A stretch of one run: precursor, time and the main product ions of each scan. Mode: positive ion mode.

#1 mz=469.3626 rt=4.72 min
<x>43.912 44.926 46.994 59.061 61.066 183.016 195.955 208.238 306.987 319.759 325.233 363.378 426.360 432.185</x>
<height>0.11 0.14 0.10 1.00 0.10 0.10 0.14 0.11 0.36 0.10 0.19 0.11 0.22 0.11</height>

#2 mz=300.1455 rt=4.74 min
<x>57.031 89.055 95.016 106.063 108.075 149.037 149.072 162.086 219.016 239.999 265.827 282.270 296.330 300.142</x>
<height>0.15 0.18 0.05 0.55 0.26 0.15 0.05 0.14 0.06 0.05 0.07 0.05 0.05 1.00</height>

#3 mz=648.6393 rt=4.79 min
<x>159.025 247.985 324.828 367.162 460.395 508.516 508.556 575.358 582.045 618.371 618.443 631.673 634.375 648.643</x>
<height>0.03 0.03 0.03 0.04 0.02 0.09 0.07 0.03 0.03 0.15 0.04 0.02 0.02 1.00</height>

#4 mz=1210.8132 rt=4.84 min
<x>115.889 259.168 673.336 783.337 841.528 895.453 897.582 951.515 1007.583 1007.677 1008.606 1063.643 1064.660 1119.708</x>
<height>0.04 1.00 0.05 0.04 0.05 0.07 0.05 0.19 0.22 0.05 0.05 0.22 0.05 0.17</height>

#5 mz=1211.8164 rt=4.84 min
<x>259.168 260.176 783.328 786.455 895.468 896.469 898.584 1007.586 1008.589 1063.649 1064.639 1119.689 1120.707 1176.769</x>
<height>1.00 0.04 0.04 0.03 0.05 0.05 0.05 0.10 0.14 0.09 0.11 0.04 0.06 0.05</height>

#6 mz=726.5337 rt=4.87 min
<x>44.052 86.095 91.054 97.061 146.979 157.106 203.179 225.221 299.257 543.487 585.488 586.499 666.467 667.483</x>
<height>0.04 0.06 0.07 0.06 0.04 0.06 0.09 0.04 0.32 0.06 1.00 0.09 0.13 0.27</height>

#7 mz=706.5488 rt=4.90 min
<x>99.079 104.112 135.114 142.027 184.073 184.154 184.199 186.079 309.288 341.265 509.456 564.499 565.539 689.451</x>
<height>0.03 0.03 0.03 0.07 1.00 0.03 0.02 0.08 0.02 0.03 0.03 0.03 0.23 0.03</height>

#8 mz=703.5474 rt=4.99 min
<x>69.076 123.115 134.100 184.073 190.135 226.947 263.237 264.282 306.291 309.312 561.480 562.489 623.916 685.554</x>
<height>0.04 0.03 0.05 1.00 0.08 0.06 0.03 0.06 0.04 0.05 0.16 0.51 0.05 0.04</height>

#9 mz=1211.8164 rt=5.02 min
<x>259.167 259.232 260.165 405.130 484.711 730.390 787.455 895.475 899.569 952.545 1007.590 1019.862 1025.590 1064.686</x>
<height>1.00 0.07 0.28 0.05 0.03 0.04 0.04 0.13 0.09 0.06 0.04 0.04 0.06 0.08</height>

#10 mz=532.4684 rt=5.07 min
<x>45.035 89.058 133.085 143.014 207.093 247.137 286.233 321.238 331.165 346.418 413.373 431.382 473.402 532.472</x>
<height>0.10 0.10 0.11 0.10 0.08 0.10 0.06 0.17 0.06 0.07 0.18 0.08 0.60 1.00</height>

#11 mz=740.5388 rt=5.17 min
<x>71.086 81.066 86.097 95.082 119.089 146.976 203.179 239.236 313.272 556.505 599.502 600.509 680.495 681.503</x>
<height>0.06 0.03 0.03 0.04 0.03 0.03 0.03 0.04 0.19 0.07 1.00 0.03 0.08 0.12</height>

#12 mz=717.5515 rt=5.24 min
<x>69.071 95.083 97.102 184.072 263.238 575.504 576.506 577.513</x>
<height>0.05 0.02 0.04 0.36 0.02 0.17 1.00 0.05</height>

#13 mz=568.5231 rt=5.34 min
<x>60.047 69.065 165.091 184.213 207.208 256.318 264.266 266.281 267.224 284.283 322.297 532.507 550.515 568.531</x>
<height>0.08 0.12 0.09 0.06 0.11 0.07 1.00 0.20 0.08 0.18 0.09 0.27 0.81 0.17</height>

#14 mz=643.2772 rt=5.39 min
<x>90.975 162.024 203.090 282.278 323.268 375.170 398.855 438.861 445.326 540.675 565.510 584.492 625.526 643.276</x>
<height>0.07 0.05 0.06 0.18 0.04 0.08 0.08 0.10 0.20 0.05 0.04 0.06 0.09 1.00</height>

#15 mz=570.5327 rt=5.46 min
<x>55.052 123.115 197.198 252.270 264.269 265.265 266.275 268.266 282.280 284.292 534.522 552.540 553.517 570.535</x>
<height>0.03 0.03 0.03 0.07 1.00 0.05 0.06 0.03 0.22 0.08 0.07 0.24 0.04 0.08</height>

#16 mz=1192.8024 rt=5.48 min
<x>116.058 259.169 259.317 843.527 897.570 1007.579 1045.651 1063.635 1064.656 1101.702 1119.732 1175.783 1192.794</x>
<height>0.02 1.00 0.03 0.04 0.03 0.22 0.03 0.18 0.03 0.02 0.08 0.03 0.12</height>

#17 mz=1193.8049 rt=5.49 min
<x>203.105 259.167 260.170 785.355 841.419 1007.598 1008.602 1009.600 1046.645 1063.645 1064.648 1119.718 1120.708 1193.794</x>
<height>0.05 1.00 0.16 0.05 0.03 0.07 0.11 0.04 0.04 0.04 0.11 0.03 0.05 0.09</height>

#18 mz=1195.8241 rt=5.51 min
<x>563.222 619.287 675.346 729.287 730.290 731.416 785.359 786.366 841.415 897.478 898.481 900.602 954.543 1195.824</x>
<height>0.11 0.05 0.07 0.10 0.03 0.06 0.08 0.03 0.07 0.07 0.07 0.03 0.03 1.00</height>

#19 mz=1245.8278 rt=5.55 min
<x>69.045 69.098 69.878 253.053 469.444 581.068 584.352 630.469 686.699 694.709 726.298 786.423 972.698 1108.782</x>
<height>1.00 0.10 0.07 0.08 0.07 0.08 0.10 0.09 0.14 0.07 0.08 0.11 0.07 0.07</height>

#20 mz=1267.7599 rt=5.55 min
<x>88.077 88.111 140.166 226.955 235.122 254.000 362.654 396.827 462.180 469.249 487.221 808.680 1110.442 1199.768</x>
<height>0.24 0.05 0.08 0.04 0.05 0.06 0.06 0.04 0.04 0.04 0.11 0.06 0.04 1.00</height>

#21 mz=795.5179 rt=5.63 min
<x>124.995 184.070 198.977 327.292 406.842 419.482 434.181 525.327 537.503 579.535 669.706 730.567 776.541 795.511</x>
<height>0.02 0.17 0.10 0.04 0.02 0.04 0.02 0.02 0.02 0.03 0.02 0.03 0.02 1.00</height>

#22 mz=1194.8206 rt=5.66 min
<x>259.180 619.280 636.533 675.345 729.276 729.348 731.411 785.362 787.486 841.407 897.488 953.525 1007.601 1194.809</x>
<height>0.05 0.04 0.04 0.11 0.06 0.05 0.05 0.15 0.04 0.06 0.10 0.06 0.05 1.00</height>

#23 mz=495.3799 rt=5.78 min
<x>86.054 89.028 91.879 106.095 207.856 258.144 284.341 325.950 344.774 362.876 478.234 495.375</x>
<height>0.05 0.05 0.09 0.08 0.10 0.05 0.05 0.05 0.07 0.04 0.05 1.00</height>

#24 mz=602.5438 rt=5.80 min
<x>44.051 44.911 60.048 82.065 181.851 252.276 264.270 266.296 283.290 296.293 331.112 348.224 566.532 584.563</x>
<height>0.45 0.31 0.51 0.35 0.39 0.57 0.25 0.24 0.47 0.41 0.29 0.26 0.36 1.00</height>

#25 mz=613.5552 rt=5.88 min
<x>50.973 58.895 186.053 272.871 272.911 292.298 296.765 329.251 362.754 517.966 579.516 596.524 608.036 613.560</x>
<height>0.02 0.02 0.02 0.08 0.02 0.19 0.02 0.02 0.02 0.03 0.06 0.02 0.02 1.00</height>

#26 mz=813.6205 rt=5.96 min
<x>105.070 124.995 129.892 139.036 184.073 184.154 184.199 185.074 346.099 567.559 721.292 727.501 767.722 813.621</x>
<height>0.02 0.06 0.04 0.07 1.00 0.04 0.03 0.11 0.02 0.02 0.02 0.02 0.03 0.57</height>

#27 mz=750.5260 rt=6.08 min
<x>86.099 88.081 146.899 242.041 242.068 430.375 476.892 551.335 551.391 607.407 621.351 663.454 665.061 750.517</x>
<height>0.24 1.00 0.16 0.11 0.10 0.09 0.10 0.28 0.09 0.34 0.10 0.62 0.09 0.29</height>

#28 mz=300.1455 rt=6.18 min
<x>45.032 45.057 98.919 106.066 106.096 180.031 214.786 233.777 233.805 236.099 239.128 270.284 285.171 300.147</x>
<height>0.30 0.05 0.05 1.00 0.20 0.13 0.05 0.09 0.06 0.13 0.05 0.26 0.13 0.42</height>

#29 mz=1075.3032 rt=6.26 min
<x>281.055 297.082 341.003 355.067 356.073 357.063 371.104 372.108 373.094 429.082 430.082 431.083 445.118 447.135</x>
<height>0.20 0.17 0.21 0.70 0.20 0.24 1.00 0.57 0.43 0.30 0.33 0.21 0.23 0.19</height>

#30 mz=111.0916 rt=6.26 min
<x>42.034 54.037 56.047 57.015 81.042 81.079 83.057 95.057 96.068 96.103 111.094</x>
<height>0.29 0.30 0.38 0.12 0.35 0.16 0.23 0.85 0.59 0.15 1.00</height>

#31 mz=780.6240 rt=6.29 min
<x>111.121 125.003 183.856 184.071 185.864 229.144 410.860 419.843 477.794 639.591 640.574 709.121 722.617 780.619</x>
<height>0.11 0.04 0.03 1.00 0.03 0.04 0.03 0.05 0.03 0.15 0.04 0.07 0.05 0.52</height>

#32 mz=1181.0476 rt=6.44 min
<x>588.534 588.739 589.358 589.540 614.543 615.495 615.569 616.491 617.482 1061.282</x>
<height>1.00 0.04 0.02 0.06 0.08 0.55 0.11 0.06 0.02 0.03</height>

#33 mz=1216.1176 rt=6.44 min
<x>367.351 585.909 588.543 589.521 598.698 598.843 598.989 649.497 649.597 650.567 651.563 651.946 823.861 1080.943</x>
<height>0.06 0.11 0.47 0.11 0.53 0.14 0.06 0.06 0.06 1.00 0.47 0.06 0.05 0.06</height>

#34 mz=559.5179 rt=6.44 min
<x>84.919 102.964 139.069 219.135 283.799 285.840 303.353 314.192 357.105 415.146 491.403 533.972 541.069 559.514</x>
<height>0.03 0.03 0.05 0.02 0.03 0.05 0.02 0.03 0.05 0.02 0.04 0.03 0.02 1.00</height>

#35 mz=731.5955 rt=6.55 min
<x>67.064 154.879 165.092 171.111 185.139 203.184 259.203 305.255 324.341 427.358 560.072 567.509 587.459 715.495</x>
<height>0.06 0.07 1.00 0.17 0.10 0.11 0.06 0.05 0.08 0.09 0.06 0.15 0.09 0.05</height>

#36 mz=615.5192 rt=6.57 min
<x>75.001 210.832 216.923 226.952 226.988 276.226 368.263 401.233 422.222 430.953 436.384 487.385 494.822 581.291</x>
<height>0.28 0.30 0.85 1.00 0.42 0.30 0.28 0.56 0.49 0.30 0.31 0.28 0.39 0.34</height>

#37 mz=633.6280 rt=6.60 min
<x>70.967 90.975 114.106 203.900 327.346 350.334 352.356 363.297 367.359 369.377 446.217 467.460 565.553 633.627</x>
<height>0.12 0.15 0.14 0.08 0.24 0.38 0.21 0.13 1.00 0.38 0.18 0.11 0.11 0.72</height>

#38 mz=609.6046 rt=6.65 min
<x>45.045 200.950 266.272 282.272 299.306 309.328 310.307 310.355 325.179 327.338 339.159 377.335 565.570 586.838</x>
<height>0.65 0.10 0.10 0.37 0.60 0.15 0.61 0.10 0.14 0.74 0.12 0.16 1.00 0.13</height>

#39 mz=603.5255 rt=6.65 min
<x>83.085 83.102 262.906 377.234 388.162 422.813 437.360 468.885 510.789 525.993 585.614 598.063 601.511 603.529</x>
<height>0.29 0.16 0.18 0.12 0.05 0.05 0.05 0.05 0.05 0.06 0.13 0.11 0.05 1.00</height>

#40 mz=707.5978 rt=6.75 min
<x>55.052 57.069 83.083 84.917 121.103 125.137 143.082 165.093 203.122 205.118 217.118 327.279 359.250 707.589</x>
<height>0.11 0.11 0.30 0.08 0.10 0.11 0.08 1.00 0.14 0.18 0.16 0.10 0.10 0.38</height>

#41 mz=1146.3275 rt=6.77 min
<x>221.086 281.047 355.065 356.073 371.101 429.086 436.080 445.121 446.108 503.107 519.128 1045.062 1071.339 1115.508</x>
<height>0.10 0.19 0.91 0.12 1.00 0.77 0.14 0.46 0.11 0.37 0.10 0.09 0.16 0.16</height>

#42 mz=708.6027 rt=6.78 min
<x>45.042 81.075 95.089 109.098 135.070 150.099 165.089 177.164 178.091 205.121 279.231 353.221 425.327 708.606</x>
<height>0.23 0.14 0.12 0.18 0.14 0.21 1.00 0.13 0.16 0.25 0.13 0.13 0.13 0.24</height>

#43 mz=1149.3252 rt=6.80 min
<x>281.047 341.020 355.065 356.065 371.107 372.087 373.096 429.085 446.116 447.119 448.125 519.120 522.137 1149.319</x>
<height>1.00 0.33 0.96 0.55 0.76 0.58 0.94 0.56 0.21 0.24 0.29 0.31 0.22 0.34</height>

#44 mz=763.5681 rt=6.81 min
<x>59.064 71.082 86.093 184.072 184.127 212.043 237.205 349.924 354.874 432.897 492.699 638.389 667.645 763.576</x>
<height>0.19 0.07 0.17 0.46 0.08 0.08 0.09 0.07 0.31 0.25 0.08 0.08 0.20 1.00</height>

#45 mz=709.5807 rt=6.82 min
<x>45.045 86.098 110.112 148.085 157.093 165.091 199.146 219.104 272.122 372.868 436.854 487.138 608.592 667.794</x>
<height>1.00 0.30 0.20 0.31 0.51 0.65 0.27 0.35 0.22 0.22 0.25 0.23 0.33 0.19</height>

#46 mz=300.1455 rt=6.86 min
<x>106.066 106.111 106.136 133.081 133.126 147.910 151.990 152.018 154.079 255.944 262.110 283.872 283.929 300.145</x>
<height>1.00 0.11 0.04 0.04 0.03 0.03 0.04 0.04 0.03 0.03 0.05 0.05 0.03 0.32</height>

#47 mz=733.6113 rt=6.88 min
<x>69.068 151.072 161.130 163.113 165.087 203.173 245.154 287.253 289.206 299.192 313.209 405.328 581.521 591.579</x>
<height>0.21 0.79 0.21 0.21 1.00 0.19 0.26 0.26 0.22 0.18 0.35 0.25 0.36 0.19</height>

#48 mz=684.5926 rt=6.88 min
<x>41.003 67.046 139.178 279.270 404.369 407.215 420.147 431.396 441.918 462.934 635.467 635.549 648.619 684.596</x>
<height>0.10 0.02 0.02 0.03 0.03 0.03 0.02 0.02 0.02 0.02 0.19 0.04 0.03 1.00</height>

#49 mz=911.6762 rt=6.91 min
<x>140.844 169.947 187.039 207.227 318.255 330.850 361.235 560.738 579.158 601.397 634.017 735.611 736.585 911.669</x>
<height>0.06 0.05 0.16 0.05 0.06 0.06 0.05 0.06 0.13 0.05 0.06 0.09 0.06 1.00</height>

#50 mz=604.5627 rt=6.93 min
<x>122.161 174.903 180.083 239.022 252.035 262.915 263.913 299.204 339.287 429.297 433.868 548.415 566.790 604.560</x>
<height>0.04 0.05 0.05 0.04 0.04 0.55 0.07 0.04 0.07 0.04 0.04 0.05 0.04 1.00</height>

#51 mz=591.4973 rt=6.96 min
<x>49.046 213.989 229.195 249.090 323.764 324.341 335.254 350.753 386.301 471.837 489.324 574.558 586.090 591.495</x>
<height>0.04 0.05 0.04 0.04 0.04 0.05 0.13 0.04 0.04 0.04 0.13 0.11 0.04 1.00</height>

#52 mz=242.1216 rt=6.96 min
<x>49.001 106.064 115.988 171.062 178.072 186.105 198.084 223.081 234.152 237.196</x>
<height>0.06 1.00 0.06 0.17 0.36 0.06 0.25 0.11 0.06 0.06</height>

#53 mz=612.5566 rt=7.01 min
<x>59.058 59.076 129.127 135.115 148.883 239.225 247.242 313.273 313.387 339.289 339.409 510.505 577.527 594.572</x>
<height>0.10 0.03 0.04 0.04 0.04 0.10 0.04 1.00 0.05 0.58 0.03 0.05 0.45 0.07</height>

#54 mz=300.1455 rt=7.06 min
<x>81.058 93.060 97.895 106.062 108.083 125.910 167.099 168.050 186.124 240.054 282.139 282.206 297.805 300.147</x>
<height>0.10 0.10 0.06 0.58 0.21 0.06 0.11 0.10 0.09 0.21 0.30 0.07 0.06 1.00</height>

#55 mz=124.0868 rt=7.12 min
<x>42.035 50.047 72.934 80.049 83.059 118.883</x>
<height>1.00 0.07 0.07 0.48 0.62 0.07</height>

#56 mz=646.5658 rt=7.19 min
<x>109.100 117.074 252.267 264.268 303.229 365.298 366.317 387.298 422.847 586.086 605.556 611.585 621.549 628.604</x>
<height>0.28 0.15 0.25 1.00 0.21 0.27 0.30 0.14 0.10 0.14 0.13 0.13 0.11 0.37</height>

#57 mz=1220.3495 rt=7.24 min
<x>73.045 281.057 296.105 341.017 355.072 371.100 429.088 445.120 446.117 503.120 577.922 816.194 978.276 1186.269</x>
<height>0.17 0.12 0.13 0.13 0.89 1.00 0.44 0.31 0.40 0.25 0.10 0.07 0.10 0.09</height>

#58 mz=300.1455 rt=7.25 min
<x>93.057 94.870 106.067 137.017 157.862 168.047 206.162 208.901 219.978 252.775 262.909 266.781 282.945 300.149</x>
<height>0.24 0.05 0.65 0.10 0.05 0.09 0.05 0.05 0.04 0.04 0.05 0.06 0.07 1.00</height>

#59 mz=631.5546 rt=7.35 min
<x>45.034 88.103 150.014 183.170 431.044 441.220 474.097 492.125 496.607 553.552 553.608 562.149 590.538 631.552</x>
<height>0.29 0.10 0.09 0.13 0.18 0.11 0.09 0.08 0.25 0.17 0.12 0.08 0.16 1.00</height>

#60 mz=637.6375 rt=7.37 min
<x>45.044 90.919 116.954 204.828 288.936 309.328 310.313 311.317 327.334 397.345 551.959 575.674 593.590 593.644</x>
<height>0.39 0.12 0.14 0.16 0.11 0.80 0.58 0.11 0.76 0.17 0.13 0.12 1.00 0.37</height>

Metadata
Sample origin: Canis lupus familiaris
Method: LC-QTOF CSH column, positive mode, MS/MS
Material: colon contents (pooled)
Study: Metabolomics Workbench ST000328 - GNPS - Primary metabolites at different points along dog gastrointestinal tract (CSH chromatography)
Keywords: Metabolomics Workbench, ST000328, Metabolomics
Repository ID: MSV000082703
